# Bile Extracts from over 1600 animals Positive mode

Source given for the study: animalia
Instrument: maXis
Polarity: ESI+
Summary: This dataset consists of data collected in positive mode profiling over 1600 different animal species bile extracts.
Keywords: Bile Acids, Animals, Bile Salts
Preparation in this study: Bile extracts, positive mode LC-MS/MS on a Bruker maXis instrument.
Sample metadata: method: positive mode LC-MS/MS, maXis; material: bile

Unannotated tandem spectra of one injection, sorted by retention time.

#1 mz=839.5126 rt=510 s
184.0745 -> 1.00; 146.9791 -> 0.76; 780.5533 -> 0.60; 597.4836 -> 0.40; 721.4807 -> 0.31; 722.4769 -> 0.30; 781.5686 -> 0.28; 781.5310 -> 0.18; 598.4907 -> 0.18; 782.5688 -> 0.16; 781.4647 -> 0.15; 575.5026 -> 0.13; 597.4133 -> 0.11; 185.0780 -> 0.11; 599.4865 -> 0.10; 575.4293 -> 0.07; 576.5094 -> 0.07; 147.9842 -> 0.06; 780.4372 -> 0.06; 263.2417 -> 0.06; 723.4703 -> 0.06; 200.9514 -> 0.06; 780.3967 -> 0.05; 652.5376 -> 0.05; 465.2335 -> 0.05; 164.9970 -> 0.05; 653.5856 -> 0.05; 226.9471 -> 0.04; 647.4767 -> 0.04; 721.3389 -> 0.04; 783.5654 -> 0.04

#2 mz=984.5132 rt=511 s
780.5583 -> 1.00; 781.5496 -> 0.62; 721.4756 -> 0.39; 146.9798 -> 0.37; 597.4690 -> 0.24; 782.5610 -> 0.22; 598.4839 -> 0.19; 722.4878 -> 0.16; 575.5231 -> 0.12; 780.4532 -> 0.12; 848.5540 -> 0.09; 226.9544 -> 0.09; 575.4924 -> 0.09; 780.4017 -> 0.08; 808.5730 -> 0.08; 804.5424 -> 0.07; 648.5096 -> 0.06; 599.5095 -> 0.06; 723.4909 -> 0.06; 503.4929 -> 0.06; 806.5717 -> 0.06; 809.5925 -> 0.06; 826.7821 -> 0.05; 775.5875 -> 0.05

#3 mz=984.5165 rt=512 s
780.5533 -> 1.00; 721.4889 -> 0.44; 597.4887 -> 0.38; 146.9800 -> 0.38; 781.5334 -> 0.35; 782.5654 -> 0.22; 598.4952 -> 0.19; 780.4479 -> 0.18; 184.0672 -> 0.15; 723.4913 -> 0.15; 722.5035 -> 0.13; 226.9499 -> 0.12; 722.4218 -> 0.11; 575.5010 -> 0.09; 599.4982 -> 0.09; 576.4981 -> 0.09; 650.8698 -> 0.09; 164.9882 -> 0.08; 781.4272 -> 0.07; 808.5660 -> 0.07; 848.5273 -> 0.07; 782.4803 -> 0.07; 755.5195 -> 0.07; 216.9272 -> 0.06; 747.4906 -> 0.06; 721.3679 -> 0.06; 780.2509 -> 0.06; 623.4618 -> 0.06; 780.3907 -> 0.06; 100.1108 -> 0.05; 200.9534 -> 0.05; 781.4710 -> 0.05; 806.4584 -> 0.05; 848.4773 -> 0.05; 814.5629 -> 0.05

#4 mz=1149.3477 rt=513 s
184.0724 -> 1.00; 780.5493 -> 0.83; 781.5577 -> 0.63; 758.5710 -> 0.54; 782.5596 -> 0.22; 754.5340 -> 0.19; 759.5394 -> 0.18; 759.5853 -> 0.18; 755.5549 -> 0.16; 760.5856 -> 0.16; 722.4823 -> 0.15; 721.4642 -> 0.13; 806.5336 -> 0.11; 848.5272 -> 0.08; 756.5269 -> 0.08; 780.2483 -> 0.08; 808.5631 -> 0.07; 849.5489 -> 0.07; 753.5630 -> 0.07; 773.5956 -> 0.07; 185.0981 -> 0.07; 804.5328 -> 0.06; 814.5164 -> 0.06; 761.5820 -> 0.06; 758.4866 -> 0.06; 780.3960 -> 0.06; 806.6037 -> 0.06; 877.7797 -> 0.06; 807.5752 -> 0.05; 784.5861 -> 0.05; 723.5056 -> 0.05

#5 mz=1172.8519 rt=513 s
780.5572 -> 1.00; 781.5496 -> 0.51; 782.5605 -> 0.37; 184.0727 -> 0.32; 804.5629 -> 0.24; 808.5802 -> 0.20; 721.4587 -> 0.16; 783.5426 -> 0.15; 806.5655 -> 0.14; 830.5574 -> 0.14; 759.5830 -> 0.13; 758.5660 -> 0.12; 754.5234 -> 0.11; 809.6198 -> 0.11; 807.5720 -> 0.10; 805.5388 -> 0.09; 780.4285 -> 0.08; 831.5577 -> 0.08; 848.5179 -> 0.07; 778.5272 -> 0.07; 760.5681 -> 0.07; 828.5533 -> 0.06; 780.3735 -> 0.06; 834.6230 -> 0.06; 722.4639 -> 0.06; 810.6508 -> 0.05; 759.5284 -> 0.05; 804.4630 -> 0.05; 796.5609 -> 0.04; 810.5952 -> 0.04; 814.6132 -> 0.04; 771.4914 -> 0.04; 840.4868 -> 0.04

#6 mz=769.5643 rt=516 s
184.0731 -> 1.00; 627.5331 -> 0.16; 146.9821 -> 0.10; 758.5698 -> 0.08; 628.5370 -> 0.08; 185.0753 -> 0.08; 597.4695 -> 0.05; 341.3124 -> 0.05; 721.4679 -> 0.05; 759.5724 -> 0.04

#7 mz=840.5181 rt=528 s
184.0725 -> 1.00; 146.9820 -> 0.86; 781.5580 -> 0.37; 780.5541 -> 0.36; 721.4778 -> 0.25; 722.4913 -> 0.23; 226.9557 -> 0.18; 597.4908 -> 0.16; 781.4607 -> 0.13; 598.4812 -> 0.12; 782.5649 -> 0.11; 575.5146 -> 0.10; 598.4501 -> 0.09; 780.4772 -> 0.09; 657.5206 -> 0.08; 216.9236 -> 0.08; 599.5017 -> 0.07; 184.0322 -> 0.07; 430.9146 -> 0.06; 362.9111 -> 0.06; 147.9895 -> 0.06; 362.9331 -> 0.06; 370.8694 -> 0.05; 109.1028 -> 0.05; 417.2930 -> 0.05; 577.5218 -> 0.05; 185.0562 -> 0.05; 413.2535 -> 0.05; 723.4772 -> 0.05; 838.4898 -> 0.05; 838.6041 -> 0.05; 441.2420 -> 0.05; 782.4350 -> 0.04; 838.5278 -> 0.04

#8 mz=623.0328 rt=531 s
623.0327 -> 1.00; 540.0103 -> 0.84; 477.9900 -> 0.35; 558.0160 -> 0.28; 393.9705 -> 0.20; 415.9681 -> 0.17; 216.9266 -> 0.16; 476.0010 -> 0.13; 226.9485 -> 0.12; 455.9841 -> 0.12; 541.0098 -> 0.11; 351.9588 -> 0.11; 373.9664 -> 0.10; 457.0009 -> 0.10; 331.9586 -> 0.10; 353.9486 -> 0.09; 289.9412 -> 0.09; 291.9284 -> 0.09; 413.9769 -> 0.09; 290.9308 -> 0.08; 449.3303 -> 0.07; 477.9287 -> 0.06; 476.9970 -> 0.06; 495.9885 -> 0.06; 352.0147 -> 0.05; 393.9006 -> 0.05; 244.9202 -> 0.05; 411.9568 -> 0.05; 269.9344 -> 0.05; 309.9462 -> 0.05; 457.9855 -> 0.05; 414.9694 -> 0.04; 621.4127 -> 0.04; 209.9426 -> 0.04; 329.9711 -> 0.04; 415.9033 -> 0.04

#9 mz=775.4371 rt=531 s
449.3542 -> 1.00; 184.0715 -> 0.83; 146.9813 -> 0.39; 450.3524 -> 0.25; 597.4784 -> 0.13; 226.9516 -> 0.13; 575.4903 -> 0.13; 721.4838 -> 0.12; 185.0760 -> 0.10; 349.0583 -> 0.08; 441.2495 -> 0.08; 216.9198 -> 0.07; 451.3640 -> 0.07; 721.4346 -> 0.07; 186.0765 -> 0.06; 450.2742 -> 0.06; 731.4931 -> 0.05; 184.0159 -> 0.04; 217.0755 -> 0.04

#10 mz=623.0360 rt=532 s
540.0052 -> 1.00; 623.0314 -> 0.83; 477.9940 -> 0.48; 558.0176 -> 0.39; 331.9541 -> 0.28; 455.9778 -> 0.28; 413.9770 -> 0.28; 393.9648 -> 0.27; 475.9872 -> 0.23; 351.9589 -> 0.17; 226.9502 -> 0.17; 216.9248 -> 0.16; 415.9734 -> 0.16; 353.9608 -> 0.15; 478.9786 -> 0.13; 269.9447 -> 0.12; 291.9296 -> 0.11; 329.9521 -> 0.11; 395.9638 -> 0.11; 476.9875 -> 0.10; 539.8892 -> 0.09; 541.0189 -> 0.09; 158.9554 -> 0.09; 336.9494 -> 0.09; 449.3705 -> 0.08; 245.9303 -> 0.08; 621.4006 -> 0.08; 229.9292 -> 0.08; 292.9305 -> 0.08; 373.9656 -> 0.08; 621.2186 -> 0.07; 520.0021 -> 0.07; 352.9450 -> 0.07; 333.9594 -> 0.07; 290.9351 -> 0.06; 308.9206 -> 0.06

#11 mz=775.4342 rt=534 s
184.0725 -> 1.00; 449.3599 -> 0.58; 146.9817 -> 0.27; 450.3564 -> 0.18; 597.4837 -> 0.16; 575.5096 -> 0.11; 721.4772 -> 0.10; 226.9487 -> 0.10; 185.0764 -> 0.09; 216.9233 -> 0.09; 451.3516 -> 0.08; 158.9614 -> 0.07; 597.3953 -> 0.06; 349.0560 -> 0.05; 595.4639 -> 0.05; 125.0048 -> 0.04; 378.8218 -> 0.04; 596.4711 -> 0.04; 200.9534 -> 0.04

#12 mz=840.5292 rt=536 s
184.0716 -> 1.00; 146.9813 -> 0.67; 780.5565 -> 0.51; 226.9425 -> 0.34; 597.4864 -> 0.30; 721.4662 -> 0.30; 781.5583 -> 0.27; 598.4893 -> 0.15; 216.9288 -> 0.14; 575.4947 -> 0.13; 544.2950 -> 0.13; 200.9549 -> 0.12; 722.5006 -> 0.12; 184.0332 -> 0.11; 723.4808 -> 0.11; 722.4568 -> 0.11; 158.9588 -> 0.10; 782.5782 -> 0.09; 413.2616 -> 0.09; 657.5263 -> 0.09; 780.4706 -> 0.08; 164.9896 -> 0.08; 430.8827 -> 0.08; 577.4745 -> 0.08; 635.4951 -> 0.07; 782.4881 -> 0.07; 576.4487 -> 0.07; 368.8886 -> 0.06; 227.9610 -> 0.06; 362.9265 -> 0.06; 268.9300 -> 0.06; 185.0741 -> 0.06; 838.6331 -> 0.06; 837.5203 -> 0.06; 783.5430 -> 0.05; 288.9576 -> 0.05

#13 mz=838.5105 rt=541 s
184.0707 -> 1.00; 780.5526 -> 0.42; 146.9810 -> 0.42; 226.9508 -> 0.36; 597.4746 -> 0.26; 721.4680 -> 0.22; 575.4979 -> 0.15; 781.4931 -> 0.15; 216.9216 -> 0.13; 781.5388 -> 0.12; 722.4855 -> 0.10; 185.0734 -> 0.10; 164.9875 -> 0.09; 576.5088 -> 0.08; 597.4308 -> 0.08; 781.1752 -> 0.07; 780.4478 -> 0.07; 768.5544 -> 0.06; 342.8655 -> 0.06; 838.5224 -> 0.06; 362.9070 -> 0.06; 657.5389 -> 0.06; 200.9454 -> 0.06; 782.1820 -> 0.05; 158.9624 -> 0.05; 598.4775 -> 0.05; 105.0655 -> 0.05; 721.5500 -> 0.05; 780.3859 -> 0.05; 124.9960 -> 0.04; 492.9601 -> 0.04

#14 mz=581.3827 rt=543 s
581.3787 -> 1.00; 190.9237 -> 0.07; 579.3535 -> 0.07; 158.9636 -> 0.05; 135.0030 -> 0.05; 468.2917 -> 0.05; 149.0135 -> 0.04; 579.5199 -> 0.04; 245.0653 -> 0.04; 192.9250 -> 0.04; 525.3092 -> 0.04; 180.1114 -> 0.03; 393.3379 -> 0.03; 162.0589 -> 0.03; 200.9539 -> 0.03; 226.9366 -> 0.03

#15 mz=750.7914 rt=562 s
216.9237 -> 1.00; 226.9520 -> 0.67; 218.9132 -> 0.23; 158.9621 -> 0.16; 184.0730 -> 0.14; 342.8727 -> 0.13; 218.8853 -> 0.13; 200.9427 -> 0.12; 410.8589 -> 0.11; 284.9097 -> 0.10; 274.8761 -> 0.10; 344.8600 -> 0.09; 227.9560 -> 0.09; 146.9751 -> 0.08; 412.8554 -> 0.08; 695.4603 -> 0.08; 352.8857 -> 0.07; 747.6173 -> 0.06; 206.8844 -> 0.06; 268.8485 -> 0.06; 362.8896 -> 0.06; 748.5409 -> 0.06; 219.9203 -> 0.05; 224.8732 -> 0.05

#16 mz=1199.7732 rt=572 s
1199.7773 -> 1.00; 1197.7297 -> 0.05; 1197.8153 -> 0.03; 226.9420 -> 0.03; 216.9227 -> 0.02; 788.5450 -> 0.02; 810.6063 -> 0.02; 780.5588 -> 0.02; 781.5808 -> 0.02; 440.1479 -> 0.02; 402.8074 -> 0.02; 1197.5684 -> 0.02

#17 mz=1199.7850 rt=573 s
1199.7729 -> 1.00; 226.9483 -> 0.03; 1197.7816 -> 0.03; 520.8170 -> 0.02; 806.5228 -> 0.02; 563.2424 -> 0.02; 780.5710 -> 0.02; 540.7904 -> 0.02; 857.6074 -> 0.02; 721.4569 -> 0.02; 488.9102 -> 0.02; 861.9110 -> 0.02; 134.9983 -> 0.01; 729.2402 -> 0.01; 352.8793 -> 0.01; 563.2017 -> 0.01; 606.8068 -> 0.01

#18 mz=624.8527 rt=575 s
622.0217 -> 1.00; 226.9525 -> 0.59; 623.0363 -> 0.28; 216.9247 -> 0.28; 158.9609 -> 0.21; 540.0015 -> 0.20; 218.9209 -> 0.06; 294.9453 -> 0.06; 476.0020 -> 0.06; 557.9945 -> 0.05; 200.9555 -> 0.05; 455.9922 -> 0.05; 477.9807 -> 0.05; 621.8768 -> 0.04; 478.9923 -> 0.04; 622.9427 -> 0.04

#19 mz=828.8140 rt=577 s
226.9527 -> 1.00; 216.9204 -> 0.51; 218.9143 -> 0.22; 226.9152 -> 0.16; 158.9627 -> 0.16; 420.8825 -> 0.14; 352.9068 -> 0.13; 294.9424 -> 0.13; 352.8849 -> 0.11; 284.9117 -> 0.11; 270.9781 -> 0.10; 422.8828 -> 0.10; 362.9289 -> 0.10; 645.4568 -> 0.08; 342.8527 -> 0.07; 256.8390 -> 0.06; 208.9000 -> 0.06; 769.4775 -> 0.06; 146.9852 -> 0.06; 827.1245 -> 0.06; 200.9390 -> 0.06; 647.4903 -> 0.05; 324.8918 -> 0.05; 352.8509 -> 0.05; 184.0786 -> 0.05; 342.8802 -> 0.05; 430.9120 -> 0.05; 336.9295 -> 0.05; 160.9682 -> 0.05; 275.9376 -> 0.05; 362.8613 -> 0.05; 488.8671 -> 0.05; 648.4698 -> 0.05; 302.0076 -> 0.05; 184.8455 -> 0.05; 308.9765 -> 0.05

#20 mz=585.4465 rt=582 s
585.4521 -> 1.00; 158.9599 -> 0.16; 529.3699 -> 0.10; 226.9341 -> 0.10; 245.0712 -> 0.07; 175.0320 -> 0.05; 176.0622 -> 0.05; 120.9804 -> 0.05; 216.9252 -> 0.04; 243.9423 -> 0.04; 180.9932 -> 0.04; 309.2052 -> 0.04; 310.1760 -> 0.04; 254.9801 -> 0.04; 486.3592 -> 0.04

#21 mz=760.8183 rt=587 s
184.0724 -> 1.00; 226.9519 -> 0.61; 216.9222 -> 0.31; 158.9636 -> 0.18; 352.8961 -> 0.09; 218.9199 -> 0.09; 294.9407 -> 0.07; 185.0735 -> 0.07; 420.8872 -> 0.06; 362.9288 -> 0.05; 200.9507 -> 0.05; 186.0792 -> 0.04

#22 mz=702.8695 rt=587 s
226.9495 -> 1.00; 158.9622 -> 0.23; 362.9300 -> 0.10; 216.9159 -> 0.10; 227.9522 -> 0.07; 200.9491 -> 0.06; 208.8922 -> 0.04; 206.8921 -> 0.04

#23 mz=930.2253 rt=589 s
930.2292 -> 1.00; 226.9508 -> 0.64; 216.9251 -> 0.29; 158.9632 -> 0.26; 270.9831 -> 0.20; 362.9260 -> 0.15; 216.9038 -> 0.14; 352.9004 -> 0.14; 420.8877 -> 0.10; 134.9983 -> 0.10; 780.5292 -> 0.09; 422.8755 -> 0.09; 412.8638 -> 0.09; 553.4288 -> 0.08; 227.9529 -> 0.07; 677.5521 -> 0.07; 462.8807 -> 0.07; 216.8560 -> 0.07; 218.9203 -> 0.06; 284.9172 -> 0.06; 598.8380 -> 0.06; 721.4973 -> 0.06; 336.9081 -> 0.06; 394.7856 -> 0.06; 468.8136 -> 0.06; 410.8272 -> 0.06; 480.8132 -> 0.06; 608.4875 -> 0.06; 805.5964 -> 0.05; 372.1042 -> 0.05; 597.4716 -> 0.05; 343.9116 -> 0.05; 396.8857 -> 0.05; 510.9896 -> 0.05; 206.8967 -> 0.05; 394.8907 -> 0.05

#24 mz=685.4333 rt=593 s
685.4341 -> 1.00

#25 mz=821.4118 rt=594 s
685.4333 -> 1.00; 686.4386 -> 0.52; 226.9521 -> 0.16; 216.9212 -> 0.12; 687.4376 -> 0.09; 218.9149 -> 0.06; 158.9614 -> 0.05; 184.0734 -> 0.05

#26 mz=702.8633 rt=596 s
226.9513 -> 1.00; 158.9621 -> 0.25; 216.9211 -> 0.13; 362.9266 -> 0.07; 218.9196 -> 0.04; 227.9592 -> 0.04; 294.9319 -> 0.04; 430.8969 -> 0.04

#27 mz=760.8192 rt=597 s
226.9511 -> 1.00; 184.0707 -> 0.77; 216.9232 -> 0.55; 158.9617 -> 0.26; 218.9154 -> 0.14; 352.8944 -> 0.14; 420.8870 -> 0.11; 294.9432 -> 0.09; 430.9266 -> 0.07; 354.8945 -> 0.06; 185.0676 -> 0.06; 362.9199 -> 0.06; 759.1510 -> 0.06; 216.8715 -> 0.06; 227.9591 -> 0.05; 430.9036 -> 0.05; 420.8340 -> 0.05; 759.2024 -> 0.04; 364.9448 -> 0.04

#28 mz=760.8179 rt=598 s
226.9504 -> 1.00; 184.0734 -> 1.00; 216.9215 -> 0.60; 158.9616 -> 0.23; 352.8891 -> 0.19; 218.9201 -> 0.18; 294.9317 -> 0.15; 354.8952 -> 0.09; 420.8825 -> 0.09; 200.9466 -> 0.08; 354.8643 -> 0.07; 185.0755 -> 0.06; 759.2075 -> 0.05; 227.9553 -> 0.04; 284.9136 -> 0.04

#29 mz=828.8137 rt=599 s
226.9511 -> 1.00; 216.9216 -> 0.66; 352.8994 -> 0.22; 420.8821 -> 0.18; 218.9200 -> 0.16; 158.9665 -> 0.16; 362.9167 -> 0.14; 354.8943 -> 0.14; 294.9355 -> 0.11; 284.9081 -> 0.09; 146.9786 -> 0.07; 353.8904 -> 0.07; 430.9012 -> 0.07; 422.8938 -> 0.06; 488.8723 -> 0.06; 227.9558 -> 0.06; 773.4982 -> 0.05; 216.8651 -> 0.05

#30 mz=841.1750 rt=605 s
226.9508 -> 1.00; 839.1730 -> 0.30; 362.9217 -> 0.29; 841.1823 -> 0.25; 158.9595 -> 0.16; 430.9060 -> 0.12; 294.9354 -> 0.09; 839.0989 -> 0.05; 184.0713 -> 0.04
